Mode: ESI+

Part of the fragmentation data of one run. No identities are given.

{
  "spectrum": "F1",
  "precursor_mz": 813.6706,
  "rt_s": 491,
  "msms": {"86.0961": 1,"125.0006": 4,"184.0728": 100,"185.0765": 6,"811.6637": 4}
}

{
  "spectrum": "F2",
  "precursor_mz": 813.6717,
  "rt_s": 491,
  "msms": {"86.0964": 3,"124.9996": 6,"184.0730": 100,"185.0760": 5,"186.0766": 1,"811.6725": 4}
}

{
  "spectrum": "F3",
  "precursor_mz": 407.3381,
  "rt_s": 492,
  "msms": {"85.1007": 5,"86.0986": 5,"95.0831": 7,"97.1036": 5,"138.0206": 6,"184.0722": 100,"186.0776": 7,"196.9650": 4,"218.1248": 4,"262.2482": 7,"264.2680": 56,"265.2721": 7,"266.2676": 6,"328.7650": 4,"356.2935": 4,"377.3148": 4,"397.3628": 4,"398.3429": 11}
}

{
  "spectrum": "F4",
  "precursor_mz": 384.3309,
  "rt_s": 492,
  "msms": {"82.9439": 4,"97.0663": 4,"115.0475": 5,"117.1029": 4,"149.1298": 3,"165.0456": 4,"170.9099": 4,"184.0724": 13,"259.8634": 3,"311.1499": 4,"319.8817": 4,"324.8783": 4,"330.0625": 4,"339.3579": 5,"341.0612": 4,"354.3566": 4,"371.1459": 4,"384.3311": 100}
}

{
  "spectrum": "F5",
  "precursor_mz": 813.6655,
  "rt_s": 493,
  "msms": {"86.0964": 3,"124.9988": 4,"184.0729": 100,"185.0767": 7,"186.0797": 1,"811.6686": 5}
}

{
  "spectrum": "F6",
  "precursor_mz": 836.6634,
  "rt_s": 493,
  "msms": {"137.1006": 8,"184.0739": 100,"264.2620": 8,"425.2933": 12,"515.8046": 8,"516.8276": 11,"652.5996": 38,"653.6028": 14,"685.9734": 7,"714.5434": 8,"774.5859": 9,"776.5960": 24,"777.5844": 19,"794.7805": 7,"833.6400": 13,"833.6785": 12,"834.6518": 7,"836.6726": 40}
}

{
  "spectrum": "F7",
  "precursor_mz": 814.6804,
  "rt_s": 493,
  "msms": {"86.0969": 2,"124.9994": 5,"184.0727": 100,"185.0767": 6,"811.6715": 2,"812.6752": 2,"814.6873": 11}
}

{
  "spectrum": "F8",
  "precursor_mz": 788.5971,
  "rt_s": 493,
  "msms": {"86.0943": 1,"124.9995": 7,"184.0725": 100,"185.0744": 8,"785.6524": 6,"786.6609": 5}
}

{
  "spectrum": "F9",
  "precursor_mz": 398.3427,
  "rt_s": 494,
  "msms": {"115.9600": 42,"124.9975": 10,"133.9511": 11,"133.9701": 15,"184.0716": 69,"185.0780": 11,"212.9162": 14,"229.9193": 9,"264.2657": 17,"325.9900": 12,"345.9923": 10,"355.9891": 10,"356.9928": 38,"366.9968": 100,"367.9955": 30,"369.0025": 17,"377.0034": 63,"377.9997": 10}
}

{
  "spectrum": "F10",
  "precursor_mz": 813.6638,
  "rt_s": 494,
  "msms": {"86.0970": 1,"124.9996": 5,"184.0728": 100,"185.0755": 6,"811.6696": 4}
}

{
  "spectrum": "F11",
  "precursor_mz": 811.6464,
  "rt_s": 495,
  "msms": {"86.0962": 1,"124.9992": 4,"184.0727": 100,"185.0759": 5}
}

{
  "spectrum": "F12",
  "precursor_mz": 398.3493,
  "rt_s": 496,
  "msms": {"113.9633": 16,"115.9588": 100,"126.0946": 12,"131.9742": 12,"133.9676": 25,"163.1450": 11,"184.0745": 33,"204.9748": 17,"206.9816": 10,"209.0879": 10,"264.2652": 28,"264.9324": 11,"271.9366": 14,"286.9702": 14,"356.9962": 32,"358.9681": 13,"366.9925": 17,"376.9976": 18}
}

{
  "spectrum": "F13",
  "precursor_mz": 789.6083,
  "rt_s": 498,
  "msms": {"86.0984": 1,"124.9992": 4,"184.0731": 100,"185.0750": 4,"785.6562": 3,"786.6537": 5,"787.5931": 1,"787.6613": 9,"789.6189": 20}
}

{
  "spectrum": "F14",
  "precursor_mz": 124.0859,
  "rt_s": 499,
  "msms": {"83.0526": 2,"99.9529": 2,"100.9397": 2,"101.9487": 3,"106.0672": 1,"109.9471": 1,"112.0163": 3,"113.9623": 3,"115.9615": 1,"117.9462": 1,"124.0864": 100}
}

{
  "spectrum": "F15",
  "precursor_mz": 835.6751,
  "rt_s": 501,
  "msms": {"86.0997": 9,"125.0079": 8,"184.0734": 69,"256.0203": 8,"313.2584": 7,"364.1945": 7,"383.9407": 7,"515.9641": 7,"526.3380": 11,"605.5548": 7,"652.6053": 40,"653.6049": 16,"776.5485": 10,"776.5969": 31,"777.5992": 15,"832.7028": 9,"833.6403": 7,"835.6668": 100}
}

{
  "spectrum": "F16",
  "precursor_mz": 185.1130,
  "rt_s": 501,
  "msms": {"114.9567": 7,"133.9779": 4,"142.9553": 6,"143.0796": 5,"143.9598": 7,"157.9912": 4,"166.1131": 5,"185.1141": 100}
}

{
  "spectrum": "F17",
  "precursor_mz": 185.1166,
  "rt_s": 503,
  "msms": {"113.9673": 7,"114.9556": 6,"132.9651": 5,"141.9580": 7,"143.9394": 6,"143.9531": 7,"144.0670": 8,"156.9846": 6,"158.9552": 6,"160.9742": 5,"161.9677": 5,"185.1160": 100}
}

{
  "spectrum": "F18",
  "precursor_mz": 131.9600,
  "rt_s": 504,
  "msms": {"90.9030": 11,"103.9522": 6,"108.9166": 9,"121.9652": 100,"131.9586": 22}
}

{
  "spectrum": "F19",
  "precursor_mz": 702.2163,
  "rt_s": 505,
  "msms": {"167.0546": 26,"223.0622": 32,"225.0422": 27,"281.0523": 22,"297.0850": 31,"299.0573": 24,"300.0688": 13,"355.0715": 51,"356.0700": 16,"357.0653": 15,"359.0233": 17,"371.0996": 100,"372.0967": 22,"373.1001": 17,"415.0351": 14,"429.0900": 27,"445.1224": 35,"446.1248": 15}
}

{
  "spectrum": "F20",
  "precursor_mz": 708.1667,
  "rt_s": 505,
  "msms": {"86.0969": 8,"182.0661": 9,"207.0285": 13,"224.0630": 9,"227.0482": 11,"264.1948": 9,"268.0045": 9,"285.0084": 18,"292.0671": 11,"299.0618": 8,"357.0778": 13,"371.0916": 8,"373.1069": 24,"425.2761": 8,"478.7016": 10,"659.3709": 12,"694.4431": 10,"708.1689": 100}
}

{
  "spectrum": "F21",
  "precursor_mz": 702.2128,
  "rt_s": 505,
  "msms": {"223.0633": 23,"225.0416": 23,"281.0534": 16,"285.0076": 22,"297.0833": 21,"299.0623": 37,"355.0706": 46,"356.0684": 21,"357.0590": 16,"359.0301": 17,"371.0998": 100,"372.1012": 25,"373.1006": 29,"429.0869": 38,"430.0888": 14,"445.1194": 62,"446.1205": 26,"447.1025": 14}
}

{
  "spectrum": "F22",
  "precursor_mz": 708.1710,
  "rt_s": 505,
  "msms": {"97.0622": 6,"182.9968": 6,"225.0377": 8,"282.2910": 5,"297.0832": 8,"341.0136": 6,"355.0672": 7,"357.0677": 8,"372.1159": 12,"376.0792": 6,"377.3588": 6,"450.1254": 5,"460.9120": 7,"670.4837": 5,"682.3691": 9,"705.5571": 6,"706.2681": 5,"708.1738": 100}
}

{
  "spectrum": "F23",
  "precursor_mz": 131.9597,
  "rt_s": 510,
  "msms": {"113.9594": 4,"121.9663": 100,"122.9652": 4,"123.9665": 5,"131.9610": 29}
}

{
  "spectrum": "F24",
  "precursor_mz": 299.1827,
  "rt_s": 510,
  "msms": {"109.0977": 8,"127.0978": 11,"132.9825": 11,"169.0391": 11,"183.1069": 7,"197.1055": 8,"209.0139": 6,"252.1951": 10,"253.1783": 12,"261.0514": 7,"283.1230": 9,"283.1752": 7,"297.1600": 9,"299.1833": 100}
}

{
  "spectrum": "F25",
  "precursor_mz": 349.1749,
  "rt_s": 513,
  "msms": {"113.0558": 51,"123.0798": 66,"147.0527": 49,"225.8885": 66,"243.1102": 54,"246.1195": 39,"257.0145": 41,"291.1660": 63,"303.8709": 61,"307.2115": 100,"318.6768": 44,"346.8169": 51,"347.1796": 39,"347.2484": 44}
}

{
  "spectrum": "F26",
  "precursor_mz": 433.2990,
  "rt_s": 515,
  "msms": {"164.9859": 15,"179.0026": 20,"180.9788": 15,"184.0741": 10,"194.9867": 9,"197.0128": 11,"198.9933": 15,"214.9394": 7,"214.9975": 8,"256.0012": 7,"264.2697": 25,"265.0348": 6,"265.2681": 7,"425.3016": 54,"425.8047": 21,"426.3029": 9,"431.3384": 7,"433.2971": 100}
}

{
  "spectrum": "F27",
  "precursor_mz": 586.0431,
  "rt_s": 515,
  "msms": {"95.0870": 6,"125.0733": 6,"125.9836": 6,"144.0047": 7,"202.1142": 9,"217.1081": 7,"225.9307": 9,"263.9474": 7,"331.9464": 12,"391.2712": 6,"393.3250": 8,"426.3464": 7,"475.9868": 13,"490.8335": 7,"493.9904": 9,"558.0213": 41,"559.0139": 7,"586.0426": 100}
}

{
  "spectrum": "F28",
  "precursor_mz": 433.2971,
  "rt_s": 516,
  "msms": {"164.9899": 6,"165.9850": 8,"166.9773": 7,"178.9997": 22,"180.9786": 12,"184.0767": 9,"194.9948": 21,"197.0084": 15,"198.0107": 10,"212.9997": 11,"249.0862": 8,"257.0092": 6,"264.2716": 9,"267.0920": 9,"424.2898": 8,"425.2942": 10,"425.8096": 14,"433.2976": 100}
}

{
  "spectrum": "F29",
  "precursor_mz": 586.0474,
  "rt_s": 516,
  "msms": {"208.9692": 14,"243.9411": 7,"248.1654": 6,"269.9431": 7,"285.2274": 7,"287.9438": 7,"331.9396": 12,"351.9546": 7,"375.7251": 8,"388.3032": 7,"389.3016": 6,"393.9695": 6,"493.2764": 6,"493.9899": 8,"504.0088": 9,"558.0231": 32,"583.2807": 12,"586.0466": 100}
}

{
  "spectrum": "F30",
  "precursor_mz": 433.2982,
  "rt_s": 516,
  "msms": {"164.9885": 5,"165.9846": 4,"179.0007": 16,"179.9988": 5,"180.9849": 9,"184.0721": 5,"194.9981": 15,"197.0131": 14,"198.9935": 7,"210.9923": 9,"213.0079": 14,"229.0057": 9,"230.9995": 5,"281.1080": 6,"424.2902": 5,"425.3015": 17,"425.8030": 5,"433.2961": 100}
}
